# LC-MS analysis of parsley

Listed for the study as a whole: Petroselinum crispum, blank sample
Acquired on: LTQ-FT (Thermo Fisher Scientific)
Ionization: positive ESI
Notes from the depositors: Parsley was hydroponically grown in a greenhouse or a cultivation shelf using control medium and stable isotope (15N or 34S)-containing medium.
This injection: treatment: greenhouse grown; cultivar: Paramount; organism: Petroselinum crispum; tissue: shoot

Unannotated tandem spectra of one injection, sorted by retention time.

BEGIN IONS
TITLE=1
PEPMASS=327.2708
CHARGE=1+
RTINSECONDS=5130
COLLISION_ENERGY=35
175.096 5
197.105 6
215.133 6
229.185 4
250.974 11
252.951 34
255.126 10
261.083 5
269.198 4
270.130 5
297.233 7
301.201 5
311.223 100
314.239 4
END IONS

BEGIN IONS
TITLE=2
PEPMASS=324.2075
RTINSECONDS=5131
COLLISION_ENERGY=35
212.016 3
268.236 100
306.209 1
END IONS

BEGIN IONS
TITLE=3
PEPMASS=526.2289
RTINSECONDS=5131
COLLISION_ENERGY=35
309.887 25
319.302 37
342.308 45
375.023 26
384.017 30
438.198 33
452.219 34
475.958 43
483.503 24
490.049 32
507.442 99
508.328 100
509.343 72
516.452 33
END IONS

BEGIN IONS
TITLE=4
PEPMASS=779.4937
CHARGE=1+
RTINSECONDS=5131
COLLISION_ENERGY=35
294.013 22
419.473 18
427.819 21
460.071 19
471.273 20
519.385 23
581.138 20
647.490 26
677.384 23
679.636 32
709.232 18
721.577 19
743.575 25
761.452 100
END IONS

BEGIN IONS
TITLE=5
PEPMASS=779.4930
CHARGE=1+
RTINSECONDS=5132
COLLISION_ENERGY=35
307.140 64
367.067 38
485.124 60
487.799 68
491.282 35
533.629 44
535.435 64
559.353 52
576.650 82
698.663 52
705.442 35
719.167 74
719.961 38
761.198 100
END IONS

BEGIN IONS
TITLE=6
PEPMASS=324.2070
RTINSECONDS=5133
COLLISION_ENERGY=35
212.115 3
268.101 100
306.170 1
END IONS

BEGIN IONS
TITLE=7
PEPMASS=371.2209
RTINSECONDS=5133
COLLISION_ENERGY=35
139.076 4
174.196 4
229.165 7
231.166 9
273.046 6
281.068 5
297.189 5
313.297 5
327.238 5
347.734 6
352.264 10
353.350 100
355.113 15
361.867 6
END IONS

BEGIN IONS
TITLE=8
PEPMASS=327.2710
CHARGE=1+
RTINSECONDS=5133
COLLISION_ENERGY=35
96.997 4
174.942 9
180.942 3
182.966 4
197.062 6
226.985 3
250.851 15
252.973 27
255.163 8
261.127 5
283.160 7
293.273 9
297.257 4
311.148 100
END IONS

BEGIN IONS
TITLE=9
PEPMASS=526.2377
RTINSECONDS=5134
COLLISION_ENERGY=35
274.105 16
365.294 26
393.654 12
406.395 14
408.204 21
448.047 13
452.072 13
459.307 32
462.859 18
468.268 12
491.126 20
507.463 26
508.119 66
509.343 100
END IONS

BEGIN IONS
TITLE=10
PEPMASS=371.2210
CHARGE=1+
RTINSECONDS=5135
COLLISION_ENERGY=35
164.976 8
177.002 9
221.021 9
254.881 8
271.119 7
273.216 7
283.106 8
297.310 6
335.165 11
339.208 11
352.199 5
353.225 100
353.906 9
355.094 26
END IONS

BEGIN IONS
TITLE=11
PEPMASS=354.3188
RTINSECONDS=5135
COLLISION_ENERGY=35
128.946 2
239.014 1
276.186 2
295.153 10
296.150 2
298.150 2
309.204 1
310.172 2
313.208 100
326.402 11
331.050 58
336.343 99
337.344 4
339.335 2
END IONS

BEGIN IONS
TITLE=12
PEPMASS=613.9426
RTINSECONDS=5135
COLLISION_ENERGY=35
291.042 27
293.299 46
351.171 31
367.238 56
381.254 44
429.201 50
465.401 69
525.387 31
539.240 35
553.427 68
565.115 30
594.916 51
595.610 100
596.527 40
END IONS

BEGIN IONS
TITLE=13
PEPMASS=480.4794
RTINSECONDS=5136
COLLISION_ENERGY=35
308.336 1
339.332 71
419.212 7
462.200 100
END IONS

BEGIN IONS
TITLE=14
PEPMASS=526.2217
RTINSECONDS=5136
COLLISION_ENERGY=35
249.191 41
270.160 61
299.320 43
301.677 50
351.162 45
419.468 39
439.789 42
468.194 52
477.143 29
480.486 66
490.534 36
496.271 38
508.288 100
509.331 92
END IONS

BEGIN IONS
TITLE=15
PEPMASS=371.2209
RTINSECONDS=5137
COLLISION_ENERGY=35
165.068 6
196.974 5
209.085 8
223.111 7
229.074 5
255.062 15
297.279 10
327.104 7
335.318 9
339.347 7
343.388 7
353.174 100
353.785 7
355.050 21
END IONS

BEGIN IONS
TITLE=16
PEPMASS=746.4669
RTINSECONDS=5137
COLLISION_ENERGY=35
370.223 7
401.443 11
415.504 8
492.127 8
493.306 7
517.271 33
531.415 15
547.277 9
559.171 18
674.936 7
686.687 12
702.463 7
705.014 100
729.744 8
END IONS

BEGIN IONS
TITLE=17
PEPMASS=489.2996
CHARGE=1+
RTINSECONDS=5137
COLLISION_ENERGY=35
153.034 14
175.106 9
294.228 9
295.245 22
340.944 9
367.202 18
375.457 10
403.350 10
429.192 9
431.191 20
442.691 13
453.235 16
459.241 11
471.244 100
END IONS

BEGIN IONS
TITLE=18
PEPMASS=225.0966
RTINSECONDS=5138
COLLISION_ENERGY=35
147.028 9
154.972 13
164.990 15
167.127 10
169.109 11
179.031 23
181.035 9
183.176 63
184.001 68
189.167 20
197.058 22
207.059 100
208.073 10
209.100 15
END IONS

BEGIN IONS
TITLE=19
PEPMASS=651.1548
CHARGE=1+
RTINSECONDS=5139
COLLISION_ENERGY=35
271.077 100
272.107 84
345.314 2
361.279 2
403.218 2
475.247 3
476.119 4
519.187 20
520.251 90
564.927 2
566.015 10
593.581 2
633.485 6
634.518 2
END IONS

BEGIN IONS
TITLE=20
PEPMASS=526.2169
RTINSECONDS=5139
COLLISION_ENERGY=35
351.278 18
352.188 13
368.451 20
394.288 11
395.467 10
421.656 30
447.324 13
452.270 10
454.310 9
481.693 18
490.393 18
508.278 100
509.172 75
510.158 18
END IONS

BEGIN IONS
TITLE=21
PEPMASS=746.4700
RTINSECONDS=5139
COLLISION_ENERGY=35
327.044 20
386.093 15
499.488 38
517.247 43
531.471 11
650.753 11
686.456 15
700.165 18
704.361 45
705.037 100
710.369 12
721.920 13
728.539 48
729.282 12
END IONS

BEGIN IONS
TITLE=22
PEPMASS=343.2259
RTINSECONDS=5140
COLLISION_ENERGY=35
145.054 6
163.095 4
177.010 3
191.122 4
207.178 4
209.041 5
221.203 20
245.112 10
263.215 10
269.145 5
286.357 3
287.339 6
307.258 13
325.268 100
END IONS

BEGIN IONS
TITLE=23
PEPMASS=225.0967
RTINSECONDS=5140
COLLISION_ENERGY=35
113.145 7
155.151 7
165.070 14
166.946 12
169.168 29
179.142 21
182.949 24
183.938 68
189.060 17
197.080 17
207.042 100
208.141 10
209.109 12
210.001 9
END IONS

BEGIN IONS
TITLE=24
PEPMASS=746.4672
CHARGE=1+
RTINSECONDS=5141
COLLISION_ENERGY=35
235.154 10
488.428 14
499.245 18
517.333 100
549.616 11
562.505 9
612.228 15
661.311 11
685.316 23
700.019 14
702.544 19
709.691 13
710.574 17
728.952 24
END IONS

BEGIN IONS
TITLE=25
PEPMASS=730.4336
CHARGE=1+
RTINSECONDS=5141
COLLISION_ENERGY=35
294.894 16
339.148 11
371.343 15
383.100 11
450.230 13
507.305 10
533.154 100
569.227 10
577.315 11
618.774 16
679.104 9
694.529 17
711.468 13
712.105 14
END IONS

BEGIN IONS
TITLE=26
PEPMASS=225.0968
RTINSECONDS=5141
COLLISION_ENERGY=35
105.023 15
143.040 10
146.992 16
165.058 18
166.972 12
183.164 34
184.017 72
189.157 11
197.144 20
201.927 9
206.977 100
208.221 10
209.114 15
209.958 9
END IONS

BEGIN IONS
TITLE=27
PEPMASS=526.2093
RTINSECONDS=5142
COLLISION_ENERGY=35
210.022 31
296.098 37
395.197 32
444.979 55
452.371 32
466.302 43
467.760 45
479.187 30
482.297 32
495.197 60
498.405 49
507.782 100
508.565 85
509.247 49
END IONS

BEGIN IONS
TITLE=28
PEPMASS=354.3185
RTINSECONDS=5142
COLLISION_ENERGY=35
102.990 2
244.136 1
295.247 7
296.342 1
297.106 1
308.320 1
313.196 100
313.857 1
319.115 1
326.306 10
330.985 45
336.234 73
346.733 2
END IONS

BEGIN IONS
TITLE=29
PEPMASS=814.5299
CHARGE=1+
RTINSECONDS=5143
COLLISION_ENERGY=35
430.955 24
491.425 22
501.412 24
533.289 23
570.384 49
582.278 33
628.194 34
632.081 19
634.308 24
652.331 100
684.301 78
742.404 30
755.701 24
768.734 24
END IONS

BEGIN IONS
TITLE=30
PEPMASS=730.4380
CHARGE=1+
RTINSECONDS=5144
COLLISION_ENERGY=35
269.031 11
320.055 7
354.261 8
456.211 14
515.381 8
533.421 100
598.169 8
642.352 14
669.796 13
670.761 8
676.817 9
694.785 11
711.118 11
712.488 16
END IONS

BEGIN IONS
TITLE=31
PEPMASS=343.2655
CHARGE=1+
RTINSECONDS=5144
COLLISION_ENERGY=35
135.082 3
145.030 4
151.104 5
163.065 4
176.953 5
221.117 16
245.184 7
247.239 3
259.178 3
263.206 5
287.149 4
307.175 7
314.879 4
325.193 100
END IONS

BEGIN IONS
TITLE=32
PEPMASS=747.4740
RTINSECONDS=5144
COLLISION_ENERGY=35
251.009 19
343.182 18
489.949 14
503.494 20
504.684 13
517.410 23
518.674 22
535.497 17
540.563 15
575.283 22
585.554 25
662.215 13
687.633 19
729.346 100
END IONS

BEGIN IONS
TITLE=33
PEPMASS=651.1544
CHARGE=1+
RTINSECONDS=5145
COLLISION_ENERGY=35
271.053 100
313.120 1
403.149 2
433.091 5
475.218 3
519.144 62
565.042 7
632.445 2
633.389 2
END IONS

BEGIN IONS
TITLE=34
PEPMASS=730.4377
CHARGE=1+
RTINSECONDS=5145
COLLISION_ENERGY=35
399.206 9
401.277 8
474.245 8
498.560 8
533.422 100
575.488 8
655.313 9
669.842 10
671.604 10
677.420 10
694.054 8
695.366 11
711.756 11
713.010 15
END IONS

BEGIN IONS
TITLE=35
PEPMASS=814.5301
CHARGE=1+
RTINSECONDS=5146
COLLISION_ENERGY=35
289.103 19
479.473 29
483.265 20
608.869 22
630.948 32
634.049 73
650.188 44
652.312 100
656.364 26
752.486 19
756.676 21
778.754 30
796.228 83
797.543 57
END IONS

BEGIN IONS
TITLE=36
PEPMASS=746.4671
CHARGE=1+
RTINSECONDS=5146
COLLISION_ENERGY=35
313.353 37
347.319 35
461.383 28
491.169 31
518.346 100
543.037 22
602.915 27
605.353 28
644.851 24
685.183 42
687.177 23
711.517 41
728.765 29
729.636 27
END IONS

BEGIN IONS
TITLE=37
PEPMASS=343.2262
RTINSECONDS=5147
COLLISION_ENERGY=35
145.116 4
163.147 5
175.083 3
177.083 4
188.982 3
209.150 5
221.191 23
245.137 10
263.271 9
269.206 5
279.191 5
287.259 4
307.142 12
325.225 100
END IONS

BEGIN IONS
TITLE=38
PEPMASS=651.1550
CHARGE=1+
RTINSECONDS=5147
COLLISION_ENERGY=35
271.107 100
309.113 1
313.131 1
403.004 2
433.048 3
475.157 1
501.110 2
519.148 60
565.168 6
607.310 2
632.611 2
633.442 2
END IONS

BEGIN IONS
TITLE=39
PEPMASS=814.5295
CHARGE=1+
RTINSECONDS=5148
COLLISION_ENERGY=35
419.111 42
435.119 56
486.430 42
508.220 42
526.043 41
528.623 100
598.085 61
604.517 65
634.365 92
742.154 42
750.840 46
768.560 59
782.715 57
796.056 42
END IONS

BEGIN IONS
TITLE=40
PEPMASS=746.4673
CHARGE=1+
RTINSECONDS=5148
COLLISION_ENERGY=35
308.959 35
336.911 45
413.333 34
443.260 47
453.111 42
467.437 52
485.399 58
499.327 36
518.277 78
535.655 72
673.030 46
689.465 60
728.890 42
729.601 100
END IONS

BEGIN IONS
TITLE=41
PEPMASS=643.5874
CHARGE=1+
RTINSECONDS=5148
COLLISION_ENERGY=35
393.360 32
425.251 26
442.117 27
465.309 27
477.470 25
533.224 28
539.356 23
551.369 25
553.609 26
583.234 75
589.402 57
595.442 27
607.574 100
625.390 61
END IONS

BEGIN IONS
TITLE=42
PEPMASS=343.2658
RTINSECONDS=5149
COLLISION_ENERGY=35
109.133 3
145.002 4
177.061 4
203.124 4
207.100 4
209.182 4
221.160 20
245.240 6
259.192 3
263.103 8
269.206 3
287.279 5
307.273 8
325.199 100
END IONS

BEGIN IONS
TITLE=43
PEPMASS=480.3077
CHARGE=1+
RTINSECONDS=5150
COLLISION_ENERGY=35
308.345 2
339.373 90
419.143 10
462.177 100
462.871 3
END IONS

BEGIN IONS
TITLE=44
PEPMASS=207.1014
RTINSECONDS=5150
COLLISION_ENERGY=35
128.999 1
133.084 2
145.014 2
147.057 3
151.011 9
175.126 18
176.042 100
177.038 17
179.021 9
188.986 4
192.055 16
END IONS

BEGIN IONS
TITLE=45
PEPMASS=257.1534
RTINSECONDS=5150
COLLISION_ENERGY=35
104.982 49
116.926 39
131.071 59
141.031 65
145.102 52
155.069 42
159.101 57
161.089 26
168.976 89
171.908 100
172.989 48
187.017 52
229.063 27
239.148 41
END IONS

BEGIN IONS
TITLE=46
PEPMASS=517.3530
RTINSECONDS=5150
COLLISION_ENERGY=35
255.223 2
257.072 3
267.208 3
275.251 3
307.208 3
331.232 5
375.293 2
389.297 6
407.321 12
425.413 15
443.348 15
447.242 5
481.421 6
499.327 100
END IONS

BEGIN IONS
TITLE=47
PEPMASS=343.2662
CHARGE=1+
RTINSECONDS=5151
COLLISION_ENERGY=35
109.110 4
123.041 5
145.019 7
162.947 11
165.091 5
203.207 5
221.203 24
245.171 11
263.222 13
269.205 4
287.206 11
307.204 12
324.651 19
325.275 100
END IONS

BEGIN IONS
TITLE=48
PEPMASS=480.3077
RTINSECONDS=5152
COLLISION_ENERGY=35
339.392 90
419.098 8
436.974 1
462.208 100
END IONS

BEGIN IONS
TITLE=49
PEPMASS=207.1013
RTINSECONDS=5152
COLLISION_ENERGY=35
133.066 2
147.029 3
151.004 8
165.056 1
175.220 24
176.017 100
177.106 16
179.135 9
189.114 3
192.072 17
END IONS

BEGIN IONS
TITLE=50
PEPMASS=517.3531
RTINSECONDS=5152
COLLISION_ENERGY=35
197.032 3
273.278 4
307.177 3
331.120 3
389.476 5
393.312 2
407.426 12
425.402 9
433.321 3
443.380 8
447.325 2
461.487 2
481.346 6
499.413 100
END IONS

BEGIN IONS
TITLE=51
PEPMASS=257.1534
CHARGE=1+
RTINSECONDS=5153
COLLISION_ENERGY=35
104.894 32
117.039 32
131.021 72
141.025 60
145.048 56
155.030 38
159.039 54
160.998 31
169.031 72
172.008 100
173.138 65
187.045 46
229.216 30
239.145 46
END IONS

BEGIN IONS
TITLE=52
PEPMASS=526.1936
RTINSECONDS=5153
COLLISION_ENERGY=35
235.129 27
282.344 30
312.143 32
339.274 37
367.253 30
410.030 48
418.296 29
422.489 37
425.202 31
468.107 30
490.521 28
507.292 82
508.157 100
509.118 41
END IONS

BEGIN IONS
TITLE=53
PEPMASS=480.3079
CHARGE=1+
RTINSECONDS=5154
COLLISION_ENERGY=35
265.131 2
308.224 1
339.390 70
419.139 8
462.112 100
END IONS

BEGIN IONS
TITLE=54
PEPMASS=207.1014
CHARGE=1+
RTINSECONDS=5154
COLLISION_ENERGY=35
133.128 1
146.987 3
150.968 7
175.097 16
176.053 100
177.065 16
178.975 8
189.068 2
192.015 15
END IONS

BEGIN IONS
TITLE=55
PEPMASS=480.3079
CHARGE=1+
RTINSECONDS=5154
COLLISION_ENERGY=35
260.952 2
267.021 2
305.296 2
308.711 3
339.335 11
340.317 51
351.072 2
365.166 2
393.458 4
420.190 3
423.488 3
435.332 3
445.350 5
463.228 100
END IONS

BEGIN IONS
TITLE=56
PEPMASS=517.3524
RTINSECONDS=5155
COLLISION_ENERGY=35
255.132 3
273.220 5
295.245 3
331.346 5
361.354 3
375.271 3
389.227 9
393.478 3
407.382 13
425.371 14
433.393 3
443.365 15
481.330 10
499.330 100
END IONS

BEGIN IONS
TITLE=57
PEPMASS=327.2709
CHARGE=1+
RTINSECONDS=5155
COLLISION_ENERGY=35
137.077 4
174.867 9
181.082 4
197.130 8
229.138 4
250.921 16
252.934 32
254.809 11
265.216 4
270.036 4
283.131 7
293.270 6
311.134 100
312.249 6
END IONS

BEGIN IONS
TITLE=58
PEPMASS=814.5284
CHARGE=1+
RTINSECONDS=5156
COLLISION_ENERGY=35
381.244 81
435.282 83
505.232 58
507.003 79
542.926 75
571.289 100
591.544 87
611.338 60
653.475 68
699.288 92
701.779 56
743.347 97
787.311 64
798.045 58
END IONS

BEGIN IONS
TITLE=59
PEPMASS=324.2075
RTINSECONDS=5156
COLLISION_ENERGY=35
212.169 3
268.168 100
END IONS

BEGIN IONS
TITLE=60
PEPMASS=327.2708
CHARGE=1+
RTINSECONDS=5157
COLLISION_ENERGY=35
174.989 6
177.040 5
207.037 7
229.067 4
249.311 3
250.888 14
252.820 19
255.090 13
269.053 5
282.812 3
288.132 3
293.329 5
297.243 8
311.200 100
END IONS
